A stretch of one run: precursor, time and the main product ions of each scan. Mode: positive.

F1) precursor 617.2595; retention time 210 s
> 20 % at m/z 615.244, 617.262.
5–20 % at m/z 225.105, 303.124, 337.105, 339.153, 382.120, 397.146, 492.241, 614.230, 614.314.
≤ 5 % at m/z 155.100, 321.161, 384.210.

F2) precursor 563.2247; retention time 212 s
> 20 % at m/z 249.110, 337.105, 338.108.
5–20 % at m/z 249.149, 335.182.
≤ 5 % at m/z 99.080, 143.102, 209.077, 249.065, 251.135, 301.103, 336.144, 351.205, 561.271.

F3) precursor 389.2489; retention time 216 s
> 20 % at m/z 217.084, 389.250.
5–20 % at m/z 121.061, 165.088, 185.121, 189.125, 191.069, 221.108, 235.093, 235.130, 247.090, 305.154, 369.210, 387.226.

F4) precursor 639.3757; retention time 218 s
> 20 % at m/z 285.152, 301.157, 344.176, 468.248, 593.334, 594.335, 639.381.
5–20 % at m/z 323.179, 337.104, 343.168, 345.171, 469.257, 470.250, 637.342.

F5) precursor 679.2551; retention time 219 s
> 20 % at m/z 337.105, 365.136.
5–20 % at m/z 165.058, 205.047, 295.801, 335.186, 336.153, 337.206, 338.105, 351.210, 366.142, 668.732, 677.345.
≤ 5 % at m/z 676.315.

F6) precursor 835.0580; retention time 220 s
> 20 % at m/z 181.049, 211.049, 367.148, 367.233, 385.141, 391.173, 435.238, 466.947, 469.197, 704.712, 752.552, 833.294, 835.048.
5–20 % at m/z 600.133.

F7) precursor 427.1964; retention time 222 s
> 20 % at m/z 123.083, 125.096, 161.092, 183.098, 195.065, 199.064, 207.109, 261.107, 269.143, 325.094, 329.178, 395.134, 425.136, 425.250.

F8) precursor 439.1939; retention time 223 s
> 20 % at m/z 437.219, 437.290, 439.194.
5–20 % at m/z 125.070, 135.125, 182.098, 201.014, 261.139, 268.258, 282.094, 415.993, 436.240, 437.179, 437.251.

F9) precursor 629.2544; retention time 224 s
> 20 % at m/z 629.262.
5–20 % at m/z 118.079, 136.931, 191.066, 203.105, 290.956, 322.199, 337.109, 351.215, 363.186, 365.207, 387.657, 627.324, 627.376.

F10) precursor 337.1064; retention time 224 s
> 20 % at m/z 337.105.
5–20 % at m/z 335.181.
≤ 5 % at m/z 85.066, 99.043, 113.060, 122.039, 139.110, 161.091, 167.070, 223.132, 291.118, 295.043, 321.167, 335.220.

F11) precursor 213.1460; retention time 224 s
> 20 % at m/z 213.145.
5–20 % at m/z 79.020, 84.956, 97.989, 106.039, 107.020, 129.037, 136.118, 140.060, 149.131, 150.065, 171.080, 176.157, 200.114.

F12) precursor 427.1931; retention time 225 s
> 20 % at m/z 425.218, 427.196.
5–20 % at m/z 91.058, 125.094, 127.073, 180.993, 197.124, 199.152, 206.120, 270.135, 285.177, 335.088, 407.239, 412.237.

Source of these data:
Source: Homo sapiens
Instrument: maXis
Preparation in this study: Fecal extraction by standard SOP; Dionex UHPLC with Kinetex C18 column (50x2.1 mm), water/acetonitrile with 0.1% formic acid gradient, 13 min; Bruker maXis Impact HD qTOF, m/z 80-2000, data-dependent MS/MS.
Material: feces
Title: Danone fermentation study
Tags: fecal, fermentation, fermented foods
